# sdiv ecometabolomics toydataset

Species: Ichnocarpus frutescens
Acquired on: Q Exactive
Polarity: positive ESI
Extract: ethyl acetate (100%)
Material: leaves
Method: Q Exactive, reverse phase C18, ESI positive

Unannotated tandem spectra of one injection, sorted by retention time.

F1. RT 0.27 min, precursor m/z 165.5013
61.012;4,
62.019;59,
79.022;84,
105.981;5,
114.987;70,
123.992;100,
134.920;26,
144.988;28,
150.951;34,
152.931;6

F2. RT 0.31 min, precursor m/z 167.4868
61.012;20,
62.019;13,
62.991;60,
78.014;100,
79.022;37,
108.017;23,
114.987;15,
123.992;21,
134.920;5,
134.956;47,
138.018;11,
144.988;26,
150.951;37,
152.967;23

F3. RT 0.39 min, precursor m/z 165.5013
62.019;53,
79.022;85,
105.981;5,
114.986;73,
123.992;100,
134.920;21,
144.988;33,
150.951;36,
152.930;7

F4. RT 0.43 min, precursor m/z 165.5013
61.012;5,
62.019;58,
79.022;89,
105.981;5,
114.987;89,
123.992;100,
134.920;23,
144.988;37,
150.951;36,
152.930;9

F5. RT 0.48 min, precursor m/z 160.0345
79.022;77,
80.021;24,
80.025;70,
81.018;100,
82.021;69,
118.002;5

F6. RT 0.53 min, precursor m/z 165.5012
61.012;5,
62.019;55,
79.022;85,
105.981;4,
114.986;87,
123.992;100,
134.920;21,
144.988;32,
150.951;33,
152.930;9

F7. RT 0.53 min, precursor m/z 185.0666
65.006;61,
78.014;11,
79.022;14,
107.053;100,
124.992;9,
145.987;4,
153.959;5,
154.993;4

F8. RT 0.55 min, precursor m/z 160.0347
63.999;5,
65.994;5,
79.022;84,
80.021;26,
80.025;72,
81.018;100,
82.021;72,
118.002;5

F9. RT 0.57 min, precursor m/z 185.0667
65.006;29,
78.014;8,
79.022;13,
107.053;100,
124.992;7,
145.987;4,
153.959;4

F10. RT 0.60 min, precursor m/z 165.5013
61.012;5,
62.019;56,
79.022;90,
105.037;11,
105.981;5,
114.986;90,
123.992;100,
134.920;23,
144.988;35,
150.951;35,
152.930;9

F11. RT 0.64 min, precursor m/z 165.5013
61.012;5,
62.019;61,
79.022;93,
105.037;5,
105.981;5,
114.987;88,
123.992;100,
134.920;24,
144.988;37,
150.951;39,
152.930;9

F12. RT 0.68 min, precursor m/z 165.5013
61.012;5,
62.019;58,
79.022;91,
105.981;5,
114.986;84,
123.992;100,
134.920;23,
144.988;32,
150.951;34,
152.930;9

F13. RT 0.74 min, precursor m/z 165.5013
61.012;5,
62.019;60,
79.022;93,
105.981;6,
114.986;83,
123.992;100,
134.920;25,
144.988;33,
150.951;38,
152.930;10

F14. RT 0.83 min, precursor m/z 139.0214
76.999;6,
79.022;22,
86.004;25,
95.009;11,
107.000;21,
116.006;100,
125.011;12

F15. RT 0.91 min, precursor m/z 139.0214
76.999;8,
79.022;14,
86.004;23,
95.010;10,
107.000;28,
116.006;100,
125.011;10

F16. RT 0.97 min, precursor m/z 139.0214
56.966;4,
76.999;8,
79.022;14,
86.004;27,
95.009;10,
107.000;31,
116.006;100,
125.011;11

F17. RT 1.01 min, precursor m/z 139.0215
76.999;6,
79.022;11,
86.004;25,
95.009;9,
107.000;23,
116.006;100,
125.011;13

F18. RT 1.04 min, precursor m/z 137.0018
76.999;6,
86.004;28,
95.009;14,
107.000;19,
116.005;100,
125.010;14

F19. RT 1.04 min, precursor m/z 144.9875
61.011;8,
62.019;100,
79.022;76,
100.112;14,
114.986;69,
116.909;5,
121.966;22,
122.019;12,
123.991;85,
134.919;54

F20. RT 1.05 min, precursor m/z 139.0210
76.999;8,
79.022;10,
86.004;26,
95.009;10,
107.000;30,
116.005;100,
125.010;10

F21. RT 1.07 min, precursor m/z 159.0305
79.022;100,
81.018;97,
116.005;11,
117.003;4

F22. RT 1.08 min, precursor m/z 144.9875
61.011;7,
62.019;100,
79.022;82,
100.112;12,
114.986;73,
116.909;6,
121.966;19,
122.019;11,
123.991;92,
134.920;43

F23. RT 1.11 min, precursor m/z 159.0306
79.022;100,
81.018;94,
116.006;13

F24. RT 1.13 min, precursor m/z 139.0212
56.966;4,
76.999;6,
79.022;9,
86.004;25,
95.009;9,
107.000;22,
116.005;100,
125.010;14

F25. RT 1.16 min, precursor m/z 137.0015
76.999;7,
86.004;25,
95.009;10,
107.000;24,
116.005;100,
125.011;17

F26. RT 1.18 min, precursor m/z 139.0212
76.999;7,
79.022;8,
86.004;21,
95.009;10,
107.000;21,
116.005;100,
125.010;14

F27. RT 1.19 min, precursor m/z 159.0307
79.022;100,
81.018;96,
107.000;5,
116.005;19

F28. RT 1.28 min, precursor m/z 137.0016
76.999;5,
86.004;23,
95.009;15,
107.000;21,
116.005;100,
125.011;15

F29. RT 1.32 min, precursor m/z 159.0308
79.022;100,
81.018;98,
107.000;7,
116.005;32,
117.003;5

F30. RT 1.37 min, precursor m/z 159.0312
79.022;100,
81.018;96,
107.000;7,
116.006;29

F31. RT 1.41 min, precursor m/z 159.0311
55.935;5,
79.022;100,
81.018;99,
107.000;7,
116.006;33,
117.003;4,
125.011;4,
128.951;5

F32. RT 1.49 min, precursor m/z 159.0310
79.022;100,
81.018;99,
107.000;8,
116.006;40,
125.011;5

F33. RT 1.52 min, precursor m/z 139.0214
56.966;7,
76.999;6,
79.022;8,
86.004;24,
95.009;9,
107.000;25,
116.006;100,
125.011;12

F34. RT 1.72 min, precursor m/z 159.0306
55.935;8,
79.022;100,
81.018;96,
86.004;4,
107.000;13,
116.005;60,
117.003;5,
125.011;8,
128.951;8,
135.945;4,
146.961;6

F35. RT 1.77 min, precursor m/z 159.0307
55.935;8,
79.022;100,
81.018;96,
86.004;5,
107.000;17,
116.005;62,
125.010;7,
128.951;11,
135.945;5,
146.961;6,
153.956;4

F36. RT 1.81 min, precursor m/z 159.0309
55.935;9,
79.022;100,
81.018;100,
86.004;6,
107.000;18,
116.005;65,
125.011;7,
128.951;11,
135.945;5,
146.961;7,
153.956;5

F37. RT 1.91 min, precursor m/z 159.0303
55.935;14,
79.022;100,
81.017;93,
86.004;6,
107.000;20,
116.005;76,
125.010;9,
128.950;12,
135.945;6,
146.961;8,
153.955;5

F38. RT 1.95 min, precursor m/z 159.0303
55.935;17,
72.938;4,
79.022;100,
81.017;96,
86.004;7,
90.948;5,
107.000;21,
116.005;81,
125.010;8,
128.950;16,
135.945;9,
146.961;12,
153.955;7

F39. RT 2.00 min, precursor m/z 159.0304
55.935;19,
72.938;5,
79.022;100,
81.017;97,
86.004;6,
90.948;4,
107.000;22,
116.005;83,
125.010;10,
128.950;16,
135.945;9,
146.961;15,
153.955;9

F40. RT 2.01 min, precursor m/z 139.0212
56.966;14,
76.999;8,
79.022;6,
86.004;23,
95.009;9,
107.000;27,
116.005;100,
125.011;10

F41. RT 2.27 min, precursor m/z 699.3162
118.999;2,
191.051;2,
201.036;9,
203.052;5,
334.016;2,
351.139;7,
369.151;14,
487.233;2,
489.240;6,
495.522;2,
529.183;13,
667.289;31,
681.309;2,
699.315;100

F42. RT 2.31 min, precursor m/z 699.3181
83.011;1,
87.043;2,
186.124;1,
201.036;12,
203.053;7,
351.143;8,
369.151;13,
529.187;30,
667.297;2,
699.317;100

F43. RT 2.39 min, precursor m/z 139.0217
56.966;33,
76.999;6,
79.022;10,
86.004;23,
95.009;8,
107.000;28,
116.005;100,
125.011;12

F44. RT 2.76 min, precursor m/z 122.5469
56.965;28,
70.013;17,
79.018;100,
81.017;16,
88.023;44

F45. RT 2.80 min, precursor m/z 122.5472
56.966;28,
70.013;16,
79.018;100,
81.018;18,
88.024;44

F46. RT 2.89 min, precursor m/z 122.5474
56.966;27,
70.013;17,
79.019;100,
81.018;16,
88.024;45

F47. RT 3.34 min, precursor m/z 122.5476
56.966;28,
70.013;17,
79.019;100,
81.018;14,
88.024;44

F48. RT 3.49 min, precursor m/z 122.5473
56.966;29,
70.013;16,
79.019;100,
81.018;11,
88.024;45

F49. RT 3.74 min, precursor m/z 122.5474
56.966;27,
70.013;16,
79.019;100,
81.018;12,
88.024;46

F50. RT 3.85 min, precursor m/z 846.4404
119.086;100,
135.080;38,
415.212;48

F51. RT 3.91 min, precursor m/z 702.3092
55.055;36,
83.049;100,
136.039;40,
143.085;8,
154.049;70,
201.127;8,
217.122;20,
219.137;8,
229.121;16,
247.131;13,
382.363;6,
489.243;7,
702.305;8

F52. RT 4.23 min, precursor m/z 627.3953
315.163;52,
333.174;100,
351.185;42,
591.372;10,
609.380;6,
627.398;6

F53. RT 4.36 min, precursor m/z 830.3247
83.050;100,
106.030;11,
124.040;20,
180.066;14,
213.091;5,
688.259;6,
728.297;6,
788.314;7,
830.326;11

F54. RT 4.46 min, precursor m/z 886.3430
83.049;100,
106.028;6,
124.039;12,
382.316;4,
382.360;5,
786.292;6,
868.331;13,
886.340;6

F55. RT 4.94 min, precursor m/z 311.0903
116.985;32,
131.000;14,
143.000;9,
158.995;28,
161.010;6,
173.011;12,
174.990;15,
177.006;5,
189.006;5,
229.036;7,
247.048;100,
265.058;59,
270.063;64,
288.074;5

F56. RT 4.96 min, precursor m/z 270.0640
103.936;4,
116.985;39,
131.000;17,
144.979;4,
158.995;39,
161.011;13,
173.011;18,
174.990;28,
177.006;16,
189.006;5,
247.047;100,
265.058;68,
270.063;15

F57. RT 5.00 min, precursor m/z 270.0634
116.985;20,
131.000;26,
143.000;21,
146.995;9,
158.995;80,
161.011;37,
173.011;20,
174.990;100,
177.006;67,
189.006;23,
191.022;7,
201.043;19,
229.037;37,
247.048;8

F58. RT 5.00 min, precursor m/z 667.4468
56.966;15,
199.065;12,
211.064;12,
217.074;11,
229.075;100,
241.074;12,
247.085;49,
335.189;45,
353.200;84,
371.212;10,
382.355;10

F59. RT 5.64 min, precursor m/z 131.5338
88.005;100,
97.010;71,
106.015;5,
111.021;6,
115.964;15,
116.972;5

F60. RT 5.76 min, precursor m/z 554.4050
57.071;5,
93.069;6,
197.117;100,
208.111;5,
327.202;6,
328.092;5,
342.900;5,
382.331;25,
382.375;14,
419.424;6,
429.319;58,
519.698;6

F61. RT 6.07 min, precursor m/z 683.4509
95.879;3,
211.057;4,
333.203;4,
487.310;4,
515.336;4,
516.336;5,
538.673;3,
556.375;7,
557.343;14,
573.387;3,
597.376;12,
637.405;20,
665.443;23,
683.450;100

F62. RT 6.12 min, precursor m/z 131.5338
79.000;4,
88.005;100,
97.010;59,
111.021;6,
115.965;15,
116.973;4

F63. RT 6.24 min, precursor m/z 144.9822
62.930;18,
100.113;61,
103.956;5,
121.966;100,
144.982;6

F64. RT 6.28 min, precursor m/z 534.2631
433.240;31,
446.210;4,
447.217;13,
461.234;50,
462.242;2,
519.239;10,
534.263;100

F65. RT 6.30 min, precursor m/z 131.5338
79.000;4,
88.005;100,
97.010;68,
111.021;7,
115.965;14,
116.972;4

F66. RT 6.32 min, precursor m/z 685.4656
84.116;4,
197.037;4,
338.266;4,
557.347;28,
559.359;9,
597.379;7,
599.389;9,
639.421;23,
667.454;8,
685.464;100

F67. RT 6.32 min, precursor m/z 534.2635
418.216;2,
433.239;23,
446.209;3,
447.217;10,
461.234;40,
462.242;3,
519.239;5,
534.262;100

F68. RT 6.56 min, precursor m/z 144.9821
62.930;17,
100.112;69,
103.956;5,
121.966;100,
144.982;7

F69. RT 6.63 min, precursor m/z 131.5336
78.999;4,
88.005;100,
97.010;63,
111.021;6,
115.964;14,
116.972;5

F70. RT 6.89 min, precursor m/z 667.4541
67.055;5,
211.056;5,
429.260;14,
499.341;5,
539.369;13,
540.375;13,
541.350;5,
579.405;7,
580.410;5,
581.378;45,
621.407;27,
638.424;5,
649.441;23,
667.454;100

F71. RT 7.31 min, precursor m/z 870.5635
92.003;4,
459.217;31,
460.226;16,
461.236;7,
492.251;3,
519.239;19,
520.246;4,
531.239;24,
532.246;2,
533.254;26,
534.258;2,
591.264;10,
592.268;24,
870.564;100

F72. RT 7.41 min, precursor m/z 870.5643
459.216;32,
460.222;12,
461.235;5,
492.252;5,
503.242;2,
519.239;18,
520.248;3,
531.238;21,
532.251;2,
533.253;26,
577.245;3,
591.259;7,
592.266;19,
870.564;100

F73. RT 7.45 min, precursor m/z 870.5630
433.238;2,
459.218;34,
460.226;10,
461.234;8,
492.249;2,
505.225;2,
519.241;14,
520.244;2,
531.237;17,
533.254;22,
577.248;2,
591.263;10,
592.265;20,
870.563;100

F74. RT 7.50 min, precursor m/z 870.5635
281.987;3,
459.218;29,
460.227;15,
461.239;4,
492.249;3,
503.247;3,
505.223;3,
519.237;18,
520.249;8,
531.238;21,
533.254;21,
591.260;5,
592.267;20,
870.564;100

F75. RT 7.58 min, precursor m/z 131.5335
88.005;100,
97.010;67,
106.015;4,
111.020;9,
115.964;13,
116.972;5

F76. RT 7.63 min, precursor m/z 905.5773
382.284;5,
382.327;10,
449.199;8,
493.225;8,
507.238;3,
567.260;55,
595.258;4,
626.270;29,
627.280;64,
627.378;3,
905.576;100

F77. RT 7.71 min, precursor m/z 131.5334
78.999;5,
88.005;100,
97.010;65,
111.020;8,
115.964;14,
116.972;6

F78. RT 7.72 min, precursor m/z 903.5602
137.076;4,
272.985;4,
459.219;15,
460.225;13,
465.214;4,
473.232;4,
519.238;14,
531.233;11,
533.254;13,
575.258;5,
625.267;14,
870.568;45,
885.538;4,
903.557;100

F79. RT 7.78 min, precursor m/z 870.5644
77.990;2,
459.215;22,
460.225;11,
519.242;11,
520.246;3,
531.239;20,
533.255;19,
548.275;3,
573.214;3,
591.256;9,
592.267;19,
632.069;3,
639.303;3,
870.562;100

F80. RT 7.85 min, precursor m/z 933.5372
471.217;5,
490.238;8,
499.212;14,
517.222;28,
518.228;6,
529.221;7,
545.217;67,
573.209;14,
605.239;100,
673.260;6,
900.541;4,
915.508;15,
933.533;71

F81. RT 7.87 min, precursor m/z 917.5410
473.194;6,
474.203;22,
475.215;5,
487.213;9,
506.231;9,
529.222;5,
533.218;12,
534.224;7,
561.252;6,
589.243;8,
620.260;6,
839.508;6,
899.529;18,
917.540;100

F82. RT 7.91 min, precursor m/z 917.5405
459.219;4,
473.191;12,
474.202;9,
475.213;5,
487.212;68,
501.228;26,
529.222;42,
561.253;14,
589.244;100,
621.233;4,
675.279;9,
883.534;6,
899.537;4,
917.540;60

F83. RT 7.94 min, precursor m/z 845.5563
433.238;9,
447.214;27,
461.230;41,
462.238;10,
473.235;8,
489.264;11,
517.259;100,
603.296;46,
665.625;7,
683.634;10,
813.541;7,
845.552;86

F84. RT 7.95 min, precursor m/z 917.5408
473.192;10,
474.203;21,
487.212;28,
501.231;12,
529.223;18,
533.216;19,
545.216;10,
561.255;11,
589.244;47,
605.238;18,
620.260;12,
639.247;13,
899.527;10,
917.540;100

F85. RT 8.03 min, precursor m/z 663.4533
57.071;26,
251.046;5,
327.078;65,
383.140;58,
439.203;62,
495.265;100,
551.328;28,
607.391;35,
663.453;42

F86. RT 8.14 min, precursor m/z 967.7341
81.070;1,
382.296;4,
382.342;4,
515.371;3,
545.345;15,
559.360;26,
967.735;100

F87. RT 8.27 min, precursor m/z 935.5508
382.314;10,
382.361;13,
420.231;6,
433.243;4,
461.235;4,
465.229;14,
503.243;24,
534.231;4,
551.259;5,
579.259;15,
782.300;3,
848.551;3,
902.545;4,
935.552;100

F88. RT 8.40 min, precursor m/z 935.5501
69.071;11,
491.208;13,
503.246;77,
519.237;13,
565.242;23,
607.251;12,
623.249;29,
624.254;12,
639.245;22,
657.256;13,
870.566;12,
902.552;100,
917.536;18,
935.549;91
